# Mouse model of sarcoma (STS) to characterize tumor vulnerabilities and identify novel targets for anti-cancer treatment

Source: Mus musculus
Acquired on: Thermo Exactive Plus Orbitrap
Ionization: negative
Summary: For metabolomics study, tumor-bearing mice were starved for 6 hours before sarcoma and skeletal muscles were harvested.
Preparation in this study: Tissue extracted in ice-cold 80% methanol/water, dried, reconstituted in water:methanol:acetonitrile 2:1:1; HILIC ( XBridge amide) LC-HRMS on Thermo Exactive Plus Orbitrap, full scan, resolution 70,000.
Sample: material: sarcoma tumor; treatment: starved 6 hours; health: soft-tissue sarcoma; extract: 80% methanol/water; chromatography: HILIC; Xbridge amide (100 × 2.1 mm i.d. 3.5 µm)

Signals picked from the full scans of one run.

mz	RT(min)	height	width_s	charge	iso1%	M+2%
647.974	9.36	9.7e4	7	-	-	-
966.964	9.36	9.4e4	8	1	45	-
799.971	9.36	8.7e4	6	-	-	-
724.988	9.36	7.1e4	9	-	-	-
791.985	9.36	7.1e4	5	-	-	-
576.953	9.36	7.0e4	10	-	-	-
305.047	9.36	6.7e4	10	-	-	-
966.907	9.36	6.7e4	9	-	-	-
565.970	9.36	6.4e4	7	-	-	-
504.996	9.36	6.2e4	8	-	-	-
545.014	9.36	6.0e4	12	-	-	-
673.029	9.36	5.8e4	6	-	-	-
600.971	9.36	5.6e4	10	-	-	-
766.957	9.36	5.4e4	6	-	-	-
908.921	9.36	5.1e4	6	-	-	-
669.481	9.36	4.9e4	6	-	-	-
573.958	9.36	4.7e4	8	-	-	-
223.035	9.36	4.6e4	12	-	-	-
740.960	9.36	4.5e4	7	-	-	-
603.975	9.36	4.4e4	5	-	-	-
304.994	9.36	4.1e4	9	-	-	-
567.989	9.36	2.8e4	6	-	-	-
331.000	9.38	3.1e5	14	-	-	-
141.008	9.38	2.8e5	10	-	-	-
802.958	9.38	1.4e5	9	1	48	-
638.949	9.38	1.4e5	12	1	65	-
632.956	9.38	1.4e5	12	-	-	-
606.971	9.38	1.2e5	8	-	-	-
545.972	9.38	9.9e4	8	-	-	-
900.935	9.38	9.9e4	9	1	52	-
387.000	9.38	8.9e4	9	-	-	-
610.971	9.38	8.5e4	9	-	-	-
529.037	9.38	8.5e4	6	-	-	-
650.982	9.38	4.0e4	6	-	-	-
140.997	9.40	1.1e5	13	-	-	-
340.990	9.40	8.2e4	15	-	-	-
141.032	9.40	6.7e4	7	-	-	-
222.015	9.40	6.4e4	23	-	-	-
141.041	9.40	6.3e4	8	-	-	-
141.053	9.40	6.0e4	12	-	-	-
326.000	9.40	5.5e4	14	-	-	-
508.940	9.40	4.9e4	11	-	-	-
566.926	9.40	4.5e4	5	-	-	-
516.951	9.42	3.0e5	17	1	11	-
119.017	9.42	2.7e5	94	-	-	-
396.972	9.42	2.3e5	14	-	-	-
236.065	9.42	2.0e5	9	-	-	-
141.029	9.42	1.2e5	14	-	-	-
386.944	9.42	1.2e5	15	-	-	-
140.963	9.42	1.2e5	10	-	-	-
171.028	9.42	1.1e5	13	-	-	-
280.969	9.42	7.0e4	13	-	-	-
321.118	9.42	6.9e4	13	-	-	-
421.002	9.42	6.7e4	18	-	-	-
258.047	9.42	6.0e4	18	-	-	-
410.965	9.42	5.8e4	8	-	-	-
116.973	9.42	4.2e4	17	-	-	-
630.905	9.42	4.1e4	6	-	-	-
584.940	9.42	4.1e4	11	-	-	-
826.919	9.42	3.8e4	6	-	-	-
638.892	9.42	3.8e4	5	-	-	-
590.945	9.42	3.7e4	9	-	-	-
408.003	9.42	2.6e4	8	-	-	-
242.965	9.42	2.5e4	8	-	-	-
225.099	9.44	2.1e5	41	-	-	-
304.940	9.44	7.0e4	13	-	-	-
518.967	9.44	6.2e4	11	-	-	-
405.025	9.44	6.1e4	15	-	-	-
486.974	9.44	5.4e4	12	-	-	-
436.965	9.44	5.4e4	13	-	-	-
183.013	9.44	5.0e4	18	-	-	-
365.965	9.44	3.4e4	9	-	-	-
206.010	9.44	3.3e4	10	-	-	-
300.010	9.44	2.8e4	10	-	-	-
232.966	9.46	1.8e5	15	-	-	-
314.969	9.46	1.7e5	17	-	-	-
164.978	9.46	1.1e5	12	-	-	-
490.915	9.46	5.7e4	10	-	-	-
540.912	9.46	5.7e4	7	-	-	-
366.034	9.46	4.3e4	10	-	-	-
426.938	9.46	3.7e4	11	-	-	-
353.949	9.46	3.5e4	7	-	-	-
385.955	9.46	3.4e4	6	-	-	-
402.917	9.46	2.5e4	7	-	-	-
435.953	9.46	2.4e4	10	-	-	-
283.029	9.48	2.8e5	22	1	20	17
450.923	9.48	1.3e5	7	-	-	-
338.999	9.48	1.1e5	19	-	-	-
323.021	9.48	8.8e4	13	-	-	-
272.958	9.48	7.6e4	10	-	-	-
166.994	9.48	7.0e4	20	-	-	-
354.962	9.48	6.0e4	17	-	-	-
458.910	9.48	4.5e4	6	-	-	-
330.943	9.48	4.2e4	10	-	-	-
484.922	9.48	3.1e4	6	-	-	-
420.933	9.48	2.8e4	6	-	-	-
268.942	9.48	2.6e4	10	-	-	-
101.002	9.48	2.5e4	10	-	-	-
580.906	9.48	2.4e4	7	-	-	-
320.914	9.48	2.3e4	10	-	-	-
238.958	9.48	2.3e4	9	-	-	-
356.964	9.48	2.2e4	9	-	-	-
312.931	9.48	2.2e4	8	-	-	-
444.963	9.48	2.1e4	6	-	-	-
325.018	9.48	1.8e4	9	-	-	-
264.960	9.48	1.4e4	12	-	-	-
302.948	9.50	3.0e5	12	-	-	-
299.006	9.50	2.8e5	22	-	-	-
200.955	9.50	2.3e5	22	-	-	-
368.920	9.50	1.5e5	10	-	-	-
310.935	9.50	1.5e5	10	-	-	-
392.938	9.50	1.2e5	10	-	-	-
256.996	9.50	1.2e5	18	-	-	-
258.987	9.50	1.0e5	21	-	-	-
240.947	9.50	8.3e4	12	-	-	-
196.994	9.50	6.9e4	6	-	-	-
322.968	9.50	5.7e4	13	-	-	-
201.021	9.50	5.7e4	34	-	-	-
369.022	9.50	5.6e4	15	-	-	-
318.922	9.50	5.4e4	10	-	-	-
141.073	9.50	5.3e4	8	-	-	-
400.925	9.50	4.7e4	9	-	-	-
404.971	9.50	4.3e4	10	-	-	-
224.916	9.50	4.2e4	10	-	-	-
246.960	9.50	4.2e4	9	-	-	-
177.983	9.50	4.2e4	14	-	-	-
243.997	9.50	2.8e4	10	-	-	-
474.884	9.50	2.7e4	7	-	-	-
155.002	9.50	2.6e4	90	-	-	-
296.943	9.50	2.3e4	10	-	-	-
416.899	9.50	2.3e4	8	-	-	-
304.018	9.50	2.2e4	7	-	-	-
256.921	9.50	2.2e4	12	-	-	-
246.063	9.50	2.2e4	39	-	-	-
344.934	9.50	2.0e4	8	-	-	-
370.936	9.50	1.9e4	7	-	-	-
498.902	9.50	1.9e4	5	-	-	-
281.011	9.50	1.8e4	9	-	-	-
223.002	9.50	1.6e4	8	-	-	-
320.962	9.50	1.5e4	5	-	-	-
131.091	9.50	1.4e4	9	-	-	-
240.000	9.50	1.4e4	176	-	-	-
396.984	9.50	1.2e4	9	-	-	-
188.939	9.52	3.7e5	12	-	-	-
172.958	9.52	3.6e5	5	-	-	-
220.945	9.52	3.4e5	14	1	3	8
124.007	9.52	3.0e5	135	-	-	-
228.932	9.52	1.9e5	12	-	-	-
154.947	9.52	1.9e5	5	-	-	-
286.917	9.52	1.8e5	12	-	-	-
182.989	9.52	1.8e5	14	-	-	-
162.960	9.52	1.8e5	12	-	-	-
198.966	9.52	1.3e5	13	-	-	-
278.929	9.52	1.0e5	14	-	-	-
206.950	9.52	9.3e4	12	-	-	-
122.968	9.52	9.2e4	12	-	-	-
241.018	9.52	8.1e4	16	-	-	-
326.909	9.52	7.3e4	10	-	-	-
294.904	9.52	7.0e4	10	-	-	-
376.907	9.52	6.1e4	9	-	-	-
190.955	9.52	6.1e4	10	-	-	-
408.912	9.52	5.5e4	9	-	-	-
175.025	9.52	5.5e4	87	-	-	-
180.952	9.52	5.0e4	16	-	-	-
202.120	9.52	4.7e4	16	-	-	-
334.896	9.52	4.5e4	9	-	-	-
248.940	9.52	4.4e4	14	-	-	-
338.931	9.52	3.7e4	6	-	-	-
156.955	9.52	3.6e4	6	-	-	-
306.990	9.52	3.4e4	15	-	-	-
178.980	9.52	3.4e4	16	-	-	-
173.957	9.52	3.4e4	4	-	-	-
384.894	9.52	3.1e4	8	-	-	-
195.089	9.52	3.1e4	7	-	-	-
392.881	9.52	3.0e4	9	-	-	-
114.056	9.52	3.0e4	83	-	-	-
256.927	9.52	2.9e4	9	-	-	-
294.961	9.52	2.7e4	12	-	-	-
158.944	9.52	2.6e4	13	-	-	-
306.919	9.52	2.4e4	10	-	-	-
142.975	9.52	2.3e4	21	-	-	-
158.995	9.52	2.3e4	15	-	-	-
118.952	9.52	1.9e4	12	-	-	-
466.897	9.52	1.9e4	9	-	-	-
164.956	9.52	1.9e4	10	-	-	-
362.960	9.52	1.8e4	9	-	-	-
138.999	9.52	1.7e4	9	-	-	-
243.015	9.52	1.6e4	15	-	-	-
264.979	9.52	1.5e4	12	-	-	-
120.017	9.52	1.5e4	87	-	-	-
137.036	9.52	1.4e4	36	-	-	-
482.870	9.52	1.4e4	6	-	-	-
341.026	9.52	1.3e4	10	-	-	-
352.923	9.52	1.2e4	5	-	-	-
318.996	9.52	1.1e4	15	-	-	-
346.929	9.52	1.1e4	8	-	-	-
362.931	9.52	9.8e3	8	-	-	-
176.044	9.54	7.7e4	22	-	-	-
345.215	9.54	3.2e4	21	-	-	-
280.957	9.54	2.7e4	12	-	-	-
288.932	9.54	1.9e4	8	-	-	-
338.942	9.54	1.7e4	15	-	-	-
312.915	9.54	1.6e4	8	-	-	-
254.932	9.54	1.5e4	9	-	-	-
314.906	9.54	1.4e4	7	-	-	-
276.950	9.54	1.2e4	9	-	-	-
272.901	9.54	1.1e4	8	-	-	-
354.904	9.54	9.8e3	8	-	-	-
134.973	9.56	9.7e4	22	-	-	-
240.964	9.56	6.6e4	21	-	-	-
310.878	9.56	5.8e4	15	-	-	-
216.929	9.56	4.4e4	22	-	-	-
302.891	9.56	3.6e4	13	-	-	-
216.976	9.56	3.0e4	11	-	-	-
100.986	9.56	2.5e4	15	-	-	-
342.883	9.56	2.2e4	9	-	-	-
206.911	9.56	2.1e4	12	-	-	-
408.855	9.56	1.6e4	8	-	-	-
274.021	9.56	9.2e3	7	-	-	-
204.913	9.58	2.8e5	16	-	-	-
244.906	9.58	1.2e5	13	-	-	-
346.056	9.58	6.9e4	75	1	12	-
114.980	9.58	5.7e4	30	-	-	-
214.940	9.58	5.0e4	19	-	-	-
144.975	9.58	4.4e4	15	-	-	-
236.918	9.58	4.0e4	15	-	-	-
350.871	9.58	3.4e4	12	-	-	-
240.890	9.58	2.4e4	48	-	-	-
416.842	9.58	2.3e4	11	-	-	-
178.934	9.58	2.3e4	12	-	-	-
354.973	9.58	1.6e4	13	-	-	-
264.908	9.58	1.4e4	10	-	-	-
257.999	9.58	1.4e4	8	-	-	-
314.980	9.58	1.4e4	17	-	-	-
260.026	9.58	1.2e4	59	-	-	-
232.950	9.58	1.1e4	13	-	-	-
238.901	9.58	1.1e4	10	-	-	-
260.964	9.58	1.1e4	14	-	-	-
174.918	9.58	1.0e4	28	-	-	-
238.917	9.58	8.2e3	8	-	-	-
138.942	9.61	3.8e4	23	-	-	-
171.007	9.61	3.3e4	67	-	-	-
125.043	9.61	3.2e4	11	-	-	-
326.852	9.61	2.7e4	29	-	-	-
136.962	9.61	9.8e3	20	-	-	-
472.809	9.61	8.9e3	14	-	-	-
172.929	9.63	2.1e4	17	-	-	-
366.845	9.63	2.0e4	23	-	-	-
432.816	9.63	1.9e4	16	-	-	-
424.829	9.63	8.3e3	13	-	-	-
110.072	9.65	2.4e5	24	1	7	-
426.023	9.65	8.6e4	73	-	-	-
192.958	9.65	4.8e4	26	-	-	-
348.044	9.65	1.8e4	71	-	-	-
159.010	9.65	1.6e4	64	-	-	-
226.103	9.65	1.5e4	47	-	-	-
222.885	9.65	1.1e4	16	-	-	-
255.075	9.65	1.0e4	60	-	-	-
156.986	9.65	8.3e3	11	-	-	-
296.931	9.65	8.0e3	23	-	-	-
220.887	9.68	7.8e4	23	-	-	-
160.949	9.68	5.0e4	22	-	-	-
260.880	9.68	3.8e4	31	-	-	-
168.078	9.68	2.4e4	64	-	-	-
256.938	9.68	2.2e4	30	-	-	-
240.118	9.68	1.8e4	40	-	-	-
118.051	9.68	8.5e3	60	-	-	-
114.936	9.70	3.1e4	45	-	-	-
158.970	9.70	2.7e4	26	-	-	-
194.947	9.70	2.5e4	27	-	-	-
241.060	9.70	2.3e4	72	-	-	-
140.012	9.73	1.0e5	73	-	-	-
168.043	9.73	5.7e4	70	-	-	-
174.947	9.73	4.9e4	66	-	-	-
116.960	9.73	4.1e4	29	-	-	-
625.189	9.73	3.8e4	12	1	21	-
150.947	9.73	3.4e4	23	-	-	-
306.077	9.73	2.0e4	80	-	-	-
111.009	9.73	1.2e4	91	-	-	-
214.928	9.73	1.1e4	44	-	-	-
448.790	9.73	9.4e3	22	-	-	-
176.997	9.73	7.9e3	82	-	-	-
113.055	9.73	7.9e3	63	-	-	-
259.023	9.75	1.7e5	76	-	-	-
239.115	9.75	1.6e5	59	-	-	-
347.040	9.75	1.5e5	74	-	-	-
145.062	9.75	3.5e4	78	-	-	-
113.025	9.75	3.5e4	35	-	-	-
338.989	9.75	2.8e4	77	-	-	-
146.046	9.75	1.6e4	84	-	-	-
176.936	9.75	1.4e4	70	-	-	-
254.959	9.75	1.4e4	68	-	-	-
192.018	9.75	1.4e4	27	-	-	-
342.826	9.75	1.1e4	25	-	-	-
323.029	9.75	9.1e3	63	-	-	-
382.819	9.75	8.4e3	24	-	-	-
276.854	9.75	7.8e3	21	-	-	-
191.020	9.78	3.9e4	104	-	-	-
184.986	9.78	1.4e4	86	-	-	-
201.016	9.78	1.1e4	14	-	-	-
236.861	9.78	1.0e4	19	-	-	-
114.926	9.78	8.6e3	20	-	-	-
427.027	9.80	1.0e4	73	-	-	-
296.083	9.82	2.0e4	40	-	-	-
356.104	9.85	2.6e4	41	-	-	-
194.937	9.88	1.6e4	59	-	-	-
238.889	9.88	8.4e3	54	-	-	-
148.044	9.93	9.1e3	41	-	-	-
242.151	10.03	9.2e3	11	-	-	-
130.062	10.08	1.5e4	58	-	-	-
211.084	10.11	2.5e4	11	-	-	-
141.011	10.16	1.9e4	20	-	-	-
210.959	10.16	1.5e4	101	-	-	-
410.825	10.16	8.0e3	43	-	-	-
252.970	10.19	2.3e4	90	-	-	-
285.122	10.21	1.3e4	8	-	-	-
359.160	10.24	3.3e4	11	1	11	-
214.049	10.24	1.0e4	13	-	-	-
141.012	10.32	2.0e4	21	-	-	-
141.011	10.32	1.9e4	48	-	-	-
394.850	10.32	8.3e3	32	-	-	-
400.868	10.34	7.9e3	31	-	-	-
230.151	10.42	1.9e5	10	1	10	-
304.188	10.42	1.7e5	10	1	14	-
244.167	10.42	3.8e4	10	1	13	-
201.088	10.42	1.7e4	10	-	-	-
306.167	10.42	1.4e4	12	-	-	-
214.120	10.42	9.4e3	10	-	-	-
201.136	10.44	6.6e4	18	1	10	-
355.236	10.44	9.5e3	12	-	-	-
216.136	10.46	1.4e5	15	1	10	-
415.257	10.46	1.1e5	12	1	20	-
296.162	10.46	2.8e4	12	1	14	-
341.220	10.46	1.4e4	12	-	-	-
417.236	10.46	1.3e4	12	-	-	-
168.949	10.46	1.0e4	60	-	-	-
189.125	10.49	6.2e4	19	1	9	-
202.120	10.49	4.5e4	13	1	10	-
253.131	10.54	8.3e3	7	-	-	-
159.114	10.56	9.1e4	16	1	9	-
213.086	10.59	2.7e4	34	-	-	-
245.055	10.59	7.8e3	12	-	-	-
313.186	10.61	1.1e5	14	1	13	-
229.081	10.61	3.6e4	16	-	-	-
143.083	10.61	2.6e4	16	-	-	-
299.171	10.61	2.5e4	16	-	-	-
243.076	10.61	2.0e4	17	-	-	-
203.057	10.61	1.9e4	29	-	-	-
181.059	10.61	1.4e4	16	-	-	-
245.099	10.61	1.2e4	16	-	-	-
244.142	10.61	1.2e4	10	-	-	-
203.089	10.61	1.1e4	13	-	-	-
329.160	10.61	9.3e3	13	-	-	-
357.027	10.61	9.3e3	10	-	-	-
291.055	10.61	9.3e3	16	-	-	-
141.067	10.61	8.4e3	19	-	-	-
146.102	10.63	3.3e5	16	1	3	-
227.102	10.63	1.7e5	22	1	8	-
185.091	10.63	6.1e4	17	1	10	-
247.167	10.63	3.7e4	15	1	11	-
195.051	10.63	3.6e4	90	-	-	-
287.110	10.63	2.6e4	16	1	17	-
167.983	10.63	2.5e4	95	-	-	-
161.093	10.63	2.2e4	19	-	-	-
265.057	10.63	1.9e4	17	-	-	-
319.064	10.63	1.7e4	16	-	-	-
199.070	10.63	1.7e4	16	-	-	-
303.088	10.63	1.4e4	17	-	-	-
267.094	10.63	1.2e4	14	-	-	-
261.077	10.63	1.2e4	17	-	-	-
187.062	10.63	9.5e3	31	-	-	-
155.046	10.63	8.9e3	29	-	-	-
133.014	10.66	2.5e5	29	1	6	-
166.984	10.66	2.0e5	110	1	3	-
155.010	10.66	6.9e4	40	-	-	-
230.076	10.66	5.7e4	20	1	6	-
128.072	10.66	1.1e4	20	-	-	-
242.126	10.66	9.5e3	12	-	-	-
165.041	10.66	8.3e3	87	-	-	-
135.030	10.66	8.0e3	79	-	-	-
161.046	10.66	7.9e3	46	-	-	-
258.171	10.68	3.1e4	35	1	17	-
173.130	10.68	2.3e4	19	-	-	-
129.019	10.68	1.4e4	94	-	-	-
219.067	10.68	1.2e4	20	-	-	-
147.030	10.68	1.2e4	31	-	-	-
114.936	10.71	3.2e4	34	-	-	-
115.004	10.71	3.2e4	31	-	-	-
187.120	10.71	1.2e4	22	-	-	-
176.949	10.71	1.1e4	42	-	-	-
119.035	10.71	1.0e4	91	-	-	-
323.147	10.73	2.2e5	15	1	13	-
345.215	10.73	4.9e4	22	1	16	-
341.193	10.73	1.9e4	12	-	-	-
485.199	10.73	1.8e4	13	-	-	-
168.981	10.73	1.4e4	103	-	-	-
345.129	10.73	9.6e3	12	-	-	-
125.036	10.73	9.1e3	37	-	-	-
255.108	10.76	4.7e4	18	-	-	-
195.086	10.76	4.7e4	21	-	-	-
